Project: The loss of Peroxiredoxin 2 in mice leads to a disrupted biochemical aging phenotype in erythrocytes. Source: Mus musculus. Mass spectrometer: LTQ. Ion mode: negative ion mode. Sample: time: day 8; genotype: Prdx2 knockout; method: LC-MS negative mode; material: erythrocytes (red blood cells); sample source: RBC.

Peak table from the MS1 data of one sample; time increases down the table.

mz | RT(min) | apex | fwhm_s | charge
583.4 | 6.27 | 3.2e3 | 2 | -
750.6 | 6.27 | 3.1e3 | 6 | -
240.1 | 6.27 | 2.9e3 | 3 | -
628.5 | 6.27 | 2.4e3 | 2 | -
677.7 | 6.27 | 2.1e3 | 1 | -
728.8 | 6.27 | 1.6e3 | 6 | -
569.5 | 6.27 | 1.5e3 | 2 | -
322.5 | 6.27 | 1.4e3 | 4 | -
425.2 | 6.28 | 1.1e4 | 2 | 1
806.5 | 6.28 | 2.2e3 | 3 | -
818.0 | 6.28 | 2.1e3 | 4 | -
218.2 | 6.28 | 1.7e3 | 8 | -
296.3 | 6.28 | 1.5e3 | 2 | -
504.5 | 6.28 | 1.5e3 | 4 | -
920.7 | 6.28 | 1.4e3 | 3 | -
960.0 | 6.29 | 1.1e3 | 2 | -
242.7 | 6.30 | 1.2e4 | 4 | -
432.6 | 6.30 | 1.7e3 | 4 | -
359.0 | 6.30 | 1.6e3 | 1 | -
434.3 | 6.30 | 9.4e2 | 3 | -
250.7 | 6.30 | 9.4e3 | 12 | -
350.7 | 6.30 | 2.1e3 | 8 | 1
362.3 | 6.30 | 1.3e3 | 3 | -
304.3 | 6.30 | 1.0e3 | 4 | -
228.3 | 6.31 | 1.0e4 | 11 | -
440.4 | 6.31 | 5.7e3 | 8 | -
142.3 | 6.31 | 3.1e3 | 6 | -
427.3 | 6.31 | 1.2e3 | 5 | -
361.3 | 6.31 | 1.1e3 | 2 | -
488.0 | 6.31 | 9.7e2 | 7 | -
363.4 | 6.32 | 3.7e3 | 6 | -
398.6 | 6.32 | 2.9e3 | 4 | -
386.7 | 6.32 | 2.1e3 | 5 | -
614.4 | 6.32 | 1.6e3 | 4 | 1
308.3 | 6.32 | 1.3e3 | 8 | -
526.6 | 6.32 | 1.3e3 | 2 | -
519.0 | 6.32 | 1.2e3 | 4 | -
405.1 | 6.32 | 1.2e3 | 4 | -
484.7 | 6.32 | 1.0e3 | 4 | -
568.4 | 6.32 | 1.6e3 | 3 | -
